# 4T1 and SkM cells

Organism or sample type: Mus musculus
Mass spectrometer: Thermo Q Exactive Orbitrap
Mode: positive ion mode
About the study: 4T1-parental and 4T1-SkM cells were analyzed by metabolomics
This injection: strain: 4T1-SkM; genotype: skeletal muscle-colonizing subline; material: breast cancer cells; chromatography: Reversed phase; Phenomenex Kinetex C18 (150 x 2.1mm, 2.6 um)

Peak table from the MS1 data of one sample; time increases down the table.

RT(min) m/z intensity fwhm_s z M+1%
0.76 134.081 7.4e4 3 - -
0.76 249.108 6.7e4 2 - -
0.76 264.989 6.0e4 9 - -
0.76 168.961 5.7e4 7 - -
0.76 291.906 5.1e4 7 - -
0.76 155.991 2.9e4 8 - -
0.76 253.885 2.7e4 3 - -
0.76 176.992 2.6e4 8 - -
0.76 215.980 2.6e4 7 - -
0.76 171.063 2.5e4 8 - -
0.76 324.216 1.8e4 3 - -
0.76 156.984 2.2e5 9 - -
0.76 198.011 8.4e4 9 - -
0.76 201.985 6.1e4 7 - -
0.76 183.945 5.8e4 9 - -
0.76 325.043 5.7e4 2 - -
0.76 347.025 4.8e4 2 - -
0.76 260.011 4.1e4 8 - -
0.76 99.013 4.0e4 5 - -
0.76 126.103 3.8e4 8 - -
0.76 200.007 3.2e4 7 - -
0.76 126.988 3.0e4 8 - -
0.77 124.039 6.1e4 3 - -
0.77 118.123 4.7e4 5 - -
0.77 173.960 2.1e4 2 - -
0.78 330.073 7.1e4 2 - -
0.78 178.993 2.6e5 4 - -
0.78 308.091 2.4e5 2 - -
0.78 187.108 1.2e5 3 - -
0.78 157.011 3.6e4 4 - -
0.79 195.968 3.3e5 9 - -
0.79 177.958 1.8e5 9 - -
0.79 133.968 6.5e4 10 - -
0.79 128.018 3.9e4 3 - -
0.79 214.003 3.6e4 5 - -
0.79 105.520 3.6e4 7 - -
0.79 170.961 3.2e4 9 - -
0.79 290.134 2.4e4 2 - -
0.79 129.054 2.3e4 5 - -
0.79 110.519 2.1e4 6 - -
0.79 222.977 1.8e4 3 - -
0.80 123.049 1.3e5 4 - -
0.80 227.100 9.1e4 2 - -
0.80 131.930 7.1e4 15 - -
0.80 99.014 7.0e4 2 - -
0.80 236.957 6.7e4 9 - -
0.80 582.061 5.8e4 7 - -
0.80 213.978 2.9e4 7 - -
0.80 98.071 2.9e4 8 - -
0.80 229.974 2.6e4 2 - -
0.80 181.083 2.5e4 7 - -
0.80 227.164 2.2e4 6 - -
0.80 155.592 2.2e5 2 - -
0.80 277.103 9.8e4 2 - -
0.80 310.176 8.4e4 2 - -
0.80 193.930 8.1e4 13 - -
0.80 187.113 3.9e4 2 - -
0.80 77.999 3.9e4 7 - -
0.80 301.141 3.6e4 10 - -
0.80 241.973 3.1e4 10 - -
0.80 213.185 2.8e4 12 - -
0.80 238.952 2.4e4 8 - -
0.80 136.931 2.1e4 8 - -
0.80 93.070 1.9e4 3 - -
0.80 241.179 1.7e4 2 - -
0.81 234.956 2.3e5 9 - -
0.81 90.977 2.2e5 6 - -
0.81 110.522 1.4e5 3 - -
0.81 150.058 1.3e5 2 - -
0.81 130.509 1.3e5 9 - -
0.81 213.983 1.1e5 10 - -
0.81 208.982 9.2e4 9 - -
0.81 238.927 8.2e4 9 - -
0.81 194.103 6.4e4 2 - -
0.81 277.175 6.1e4 2 - -
0.81 174.957 6.0e4 12 - -
0.81 189.959 4.9e4 11 - -
0.81 208.616 4.7e4 2 - -
0.81 283.150 3.8e4 2 - -
0.81 170.958 3.6e4 9 - -
0.81 176.953 3.2e4 9 - -
0.81 345.140 3.0e4 2 - -
0.81 171.959 2.6e4 5 - -
0.81 185.983 2.6e4 6 - -
0.81 193.131 2.3e4 7 - -
0.81 153.139 2.2e4 6 - -
0.81 239.935 2.2e4 3 - -
0.81 143.011 2.0e4 4 - -
0.81 127.087 1.7e4 3 - -
0.81 170.117 1.7e4 3 - -
0.82 245.113 9.6e4 2 - -
0.82 195.621 6.3e4 2 - -
0.82 104.523 4.2e4 6 - -
0.82 138.495 3.4e4 8 - -
0.82 236.994 3.0e4 9 - -
0.82 87.055 2.6e4 9 - -
0.82 100.112 2.6e4 7 - -
0.82 183.102 2.5e4 11 - -
0.82 230.168 6.0e4 2 - -
0.82 146.118 4.7e4 3 - -
